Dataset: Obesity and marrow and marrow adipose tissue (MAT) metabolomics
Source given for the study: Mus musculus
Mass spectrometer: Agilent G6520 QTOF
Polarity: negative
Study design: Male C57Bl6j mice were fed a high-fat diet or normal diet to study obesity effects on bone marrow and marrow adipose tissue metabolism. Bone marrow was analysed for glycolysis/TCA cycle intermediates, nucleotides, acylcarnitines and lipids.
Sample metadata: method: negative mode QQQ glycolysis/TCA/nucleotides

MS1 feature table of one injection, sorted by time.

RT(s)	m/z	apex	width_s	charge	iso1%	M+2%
546	128.035	1.0e3	50	-	-	-
549	157.124	1.2e3	149	-	-	-
549	257.822	8.2e2	107	-	-	-
549	445.225	7.7e2	34	-	-	-
550	389.120	1.2e3	18	-	-	-
550	297.031	1.0e3	28	-	-	-
550	265.034	8.1e2	22	-	-	-
551	501.270	1.0e3	7	-	-	-
551	325.186	9.3e2	71	-	-	-
551	289.087	8.1e2	8	-	-	-
552	250.044	1.3e3	12	-	-	-
553	233.044	1.4e3	16	-	-	-
553	275.107	1.0e3	17	-	-	-
554	330.088	8.7e2	76	-	-	-
556	356.997	1.5e3	163	-	-	-
556	290.905	1.0e3	26	-	-	-
557	209.068	1.5e3	163	-	-	-
557	253.220	9.8e2	68	-	-	-
558	340.037	9.3e2	40	-	-	-
558	262.066	7.6e2	18	-	-	-
559	389.125	1.2e3	11	-	-	-
559	253.010	9.8e2	9	-	-	-
559	275.058	8.4e2	7	-	-	-
560	171.139	1.2e3	39	-	-	-
560	529.294	1.1e3	8	-	-	-
560	311.910	1.1e3	14	-	-	-
560	299.207	8.8e2	9	-	-	-
561	332.923	9.8e2	11	-	-	-
561	196.996	8.3e2	45	-	-	-
563	291.102	8.5e2	46	-	-	-
564	318.072	9.1e2	20	-	-	-
566	233.042	1.3e3	10	-	-	-
566	431.180	7.7e2	10	-	-	-
567	290.908	1.0e3	8	-	-	-
568	253.017	1.4e3	10	-	-	-
568	513.293	9.6e2	17	-	-	-
569	211.932	1.1e3	35	-	-	-
570	250.042	1.3e3	13	-	-	-
571	488.275	9.9e2	40	-	-	-
571	396.868	9.9e2	99	-	-	-
571	697.353	7.9e2	22	-	-	-
571	337.898	7.8e2	11	-	-	-
573	517.282	8.3e2	9	-	-	-
575	502.255	9.1e2	13	-	-	-
576	311.173	8.9e2	22	-	-	-
578	263.061	1.2e3	22	-	-	-
581	177.042	1.5e3	86	-	-	-
581	331.922	8.4e2	49	-	-	-
581	513.289	7.5e2	7	-	-	-
583	538.960	8.1e2	130	-	-	-
584	290.070	8.0e2	15	-	-	-
584	421.225	7.8e2	77	-	-	-
586	367.066	8.0e2	24	-	-	-
587	543.288	7.8e2	25	-	-	-
588	250.045	1.2e3	16	-	-	-
588	313.912	1.1e3	41	-	-	-
588	275.107	9.4e2	18	-	-	-
588	365.033	8.3e2	98	-	-	-
589	516.283	7.9e2	9	-	-	-
590	488.271	1.1e3	11	-	-	-
590	290.074	1.0e3	14	-	-	-
590	335.905	8.2e2	42	-	-	-
591	330.981	1.2e3	14	-	-	-
591	311.912	1.2e3	132	-	-	-
591	276.935	9.3e2	90	-	-	-
591	445.230	8.8e2	20	-	-	-
591	394.978	8.3e2	40	-	-	-
591	265.149	8.2e2	5	-	-	-
592	318.072	8.6e2	12	-	-	-
593	331.103	1.8e3	143	-	-	-
593	241.219	1.4e3	104	-	-	-
593	255.825	9.6e2	57	-	-	-
593	180.993	9.2e2	25	-	-	-
593	337.903	8.9e2	29	-	-	-
594	317.094	1.3e3	51	-	-	-
594	269.249	8.5e2	13	-	-	-
595	415.180	9.8e2	65	-	-	-
595	446.236	7.8e2	20	-	-	-
596	326.025	1.5e3	91	-	-	-
596	263.058	1.3e3	107	-	-	-
596	319.093	7.6e2	15	-	-	-
597	486.254	1.3e3	75	-	-	-
597	501.266	1.2e3	9	-	-	-
597	346.096	1.2e3	36	-	-	-
597	753.377	8.4e2	23	1	50	-
598	330.974	1.4e3	16	-	-	-
598	171.140	1.1e3	61	-	-	-
598	317.097	1.1e3	7	-	-	-
598	340.039	1.0e3	35	-	-	-
599	356.998	1.7e3	244	1	28	-
599	515.287	1.4e3	21	-	-	-
599	325.185	9.3e2	24	-	-	-
600	304.066	1.5e3	265	-	-	-
600	326.021	1.5e3	6	-	-	-
600	250.043	1.2e3	15	-	-	-
600	275.054	8.8e2	20	-	-	-
600	265.150	7.6e2	20	-	-	-
600	235.924	7.6e2	22	-	-	-
601	257.821	1.2e3	36	-	-	-
601	299.203	9.1e2	48	-	-	-
601	360.144	8.7e2	37	-	-	-
601	374.146	8.3e2	17	-	-	-
602	517.274	1.0e3	47	-	-	-
602	346.098	9.6e2	14	-	-	-
603	332.919	1.1e3	121	-	-	-
603	402.999	1.0e3	131	-	-	-
603	275.107	9.5e2	27	-	-	-
604	261.122	7.6e2	7	-	-	-
604	290.070	7.6e2	9	-	-	-
605	365.033	8.8e2	41	-	-	-
605	367.061	8.8e2	15	-	-	-
605	458.223	8.4e2	40	-	-	-
606	289.911	1.3e3	41	-	-	-
607	365.892	7.9e2	47	-	-	-
608	330.976	1.3e3	18	-	-	-
608	488.278	1.0e3	8	-	-	-
608	444.238	9.1e2	9	-	-	-
609	461.275	1.4e3	9	-	-	-
609	488.271	1.2e3	23	-	-	-
609	440.875	8.2e2	71	-	-	-
610	473.260	8.3e2	27	-	-	-
611	233.045	1.2e3	5	-	-	-
612	253.014	1.3e3	8	-	-	-
612	444.245	1.0e3	22	-	-	-
613	134.896	1.3e3	19	-	-	-
614	276.937	8.1e2	18	-	-	-
616	446.242	8.1e2	13	-	-	-
617	297.031	1.3e3	56	-	-	-
617	444.240	1.1e3	11	-	-	-
617	134.866	1.0e3	14	-	-	-
617	431.177	9.5e2	26	-	-	-
617	329.930	7.6e2	9	-	-	-
618	419.206	8.1e2	5	-	-	-
619	338.898	8.9e2	36	-	-	-
619	462.268	8.2e2	25	-	-	-
620	230.918	1.1e3	56	-	-	-
621	318.070	8.9e2	37	-	-	-
622	276.934	9.1e2	55	-	-	-
623	486.258	1.5e3	8	-	-	-
623	250.040	1.4e3	16	-	-	-
623	330.980	1.1e3	7	-	-	-
623	195.036	1.0e3	34	-	-	-
623	263.062	8.7e2	16	-	-	-
623	367.065	8.4e2	26	-	-	-
624	530.301	1.0e3	54	-	-	-
624	500.265	8.2e2	25	-	-	-
624	445.236	7.6e2	12	-	-	-
625	624.324	9.0e2	52	-	-	-
626	317.095	1.3e3	36	-	-	-
627	235.922	7.6e2	10	-	-	-
628	461.271	1.7e3	79	-	-	-
628	503.279	1.5e3	8	-	-	-
628	473.269	9.6e2	10	-	-	-
628	174.061	8.1e2	45	-	-	-
628	269.250	7.7e2	66	-	-	-
628	463.270	7.6e2	32	-	-	-
629	198.959	1.0e3	11	-	-	-
629	431.178	8.4e2	30	-	-	-
629	290.073	7.7e2	8	-	-	-
630	281.253	8.8e2	14	-	-	-
630	338.898	7.7e2	34	-	-	-
631	317.098	1.1e3	19	-	-	-
632	380.975	1.1e3	19	-	-	-
635	255.825	9.2e2	33	-	-	-
635	473.258	8.8e2	7	-	-	-
636	250.045	1.2e3	12	-	-	-
637	253.018	1.1e3	11	-	-	-
638	697.348	8.9e2	29	-	-	-
639	275.106	9.1e2	20	-	-	-
639	270.901	9.1e2	21	-	-	-
639	474.246	8.7e2	25	-	-	-
639	194.911	7.9e2	8	-	-	-
640	119.017	1.2e3	10	-	-	-
641	297.030	1.0e3	22	-	-	-
642	473.272	8.1e2	7	-	-	-
643	372.137	9.8e2	62	-	-	-
644	193.056	1.3e3	131	-	-	-
644	299.205	9.4e2	7	-	-	-
644	473.263	8.2e2	11	-	-	-
645	486.257	1.5e3	12	-	-	-
645	380.978	1.4e3	34	-	-	-
647	531.291	1.0e3	80	-	-	-
647	331.922	7.9e2	25	-	-	-
648	663.356	8.0e2	48	-	-	-
649	499.274	8.1e2	17	-	-	-
650	313.910	1.2e3	44	-	-	-
652	196.996	8.9e2	54	-	-	-
652	289.097	8.6e2	13	-	-	-
654	529.291	1.6e3	96	-	-	-
654	516.276	8.1e2	4	-	-	-
655	171.140	8.5e2	17	-	-	-
657	360.143	9.0e2	44	-	-	-
657	421.224	7.6e2	29	-	-	-
658	212.931	1.1e3	10	-	-	-
658	177.037	9.4e2	11	-	-	-
659	318.068	7.8e2	12	-	-	-
660	340.036	7.8e2	16	-	-	-
660	500.261	7.6e2	25	-	-	-
661	134.893	1.1e3	24	-	-	-
661	257.820	9.4e2	11	-	-	-
